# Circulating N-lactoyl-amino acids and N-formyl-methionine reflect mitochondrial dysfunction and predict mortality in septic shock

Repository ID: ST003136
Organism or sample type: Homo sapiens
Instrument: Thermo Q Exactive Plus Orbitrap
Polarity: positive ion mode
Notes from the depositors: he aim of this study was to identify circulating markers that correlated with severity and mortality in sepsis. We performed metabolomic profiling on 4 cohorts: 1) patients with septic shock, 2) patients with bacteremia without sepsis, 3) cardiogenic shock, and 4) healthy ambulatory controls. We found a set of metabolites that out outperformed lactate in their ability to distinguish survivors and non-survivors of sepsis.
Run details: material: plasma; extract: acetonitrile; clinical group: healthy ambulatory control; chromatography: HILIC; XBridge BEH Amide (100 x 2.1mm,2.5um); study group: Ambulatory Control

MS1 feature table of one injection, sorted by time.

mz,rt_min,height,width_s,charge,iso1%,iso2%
566.322,1.72,2.3e5,7,-,-,-
560.311,1.72,2.2e5,7,-,-,-
504.345,1.72,1.9e5,8,-,-,-
130.586,1.72,1.4e5,5,-,-,-
302.215,1.74,4.2e5,5,-,-,-
366.264,1.74,3.8e5,7,-,-,-
438.297,1.74,3.2e5,5,-,-,-
86.096,1.74,3.2e5,19,-,-,-
528.309,1.74,2.9e5,7,-,-,-
479.331,1.74,1.4e5,9,-,-,-
520.740,1.74,1.1e5,6,-,-,-
532.339,1.74,8.5e4,8,-,-,-
256.263,1.74,7.1e4,30,-,-,-
214.090,1.74,6.0e4,18,-,-,-
111.092,1.74,5.8e4,18,-,-,-
329.005,1.74,5.3e4,13,-,-,-
508.340,1.76,1.0e6,6,1,25,-
104.107,1.76,7.6e5,8,-,-,-
124.083,1.76,4.0e5,7,-,-,-
130.083,1.76,2.3e5,7,-,-,-
71.073,1.76,1.6e5,6,-,-,-
110.184,1.76,1.5e5,4,-,-,-
124.334,1.76,1.1e5,6,-,-,-
416.316,1.78,3.7e5,7,-,-,-
504.310,1.78,3.1e5,6,-,-,-
104.104,1.78,1.6e5,8,-,-,-
71.072,1.78,9.6e4,11,-,-,-
989.655,1.80,2.2e5,5,-,-,-
516.307,1.80,1.5e5,6,-,-,-
424.342,1.82,7.7e5,7,1,30,-
500.277,1.82,6.1e5,7,1,23,-
689.559,1.82,5.0e5,8,-,-,-
249.097,1.82,1.9e5,15,-,-,-
677.549,1.82,1.6e5,5,-,-,-
77.949,1.82,1.3e5,5,-,-,-
787.663,1.82,1.3e5,23,1,36,-
422.327,1.82,1.1e5,6,-,-,-
800.672,1.82,1.1e5,26,-,-,-
845.657,1.82,1.0e5,13,-,-,-
973.625,1.82,8.8e4,7,-,-,-
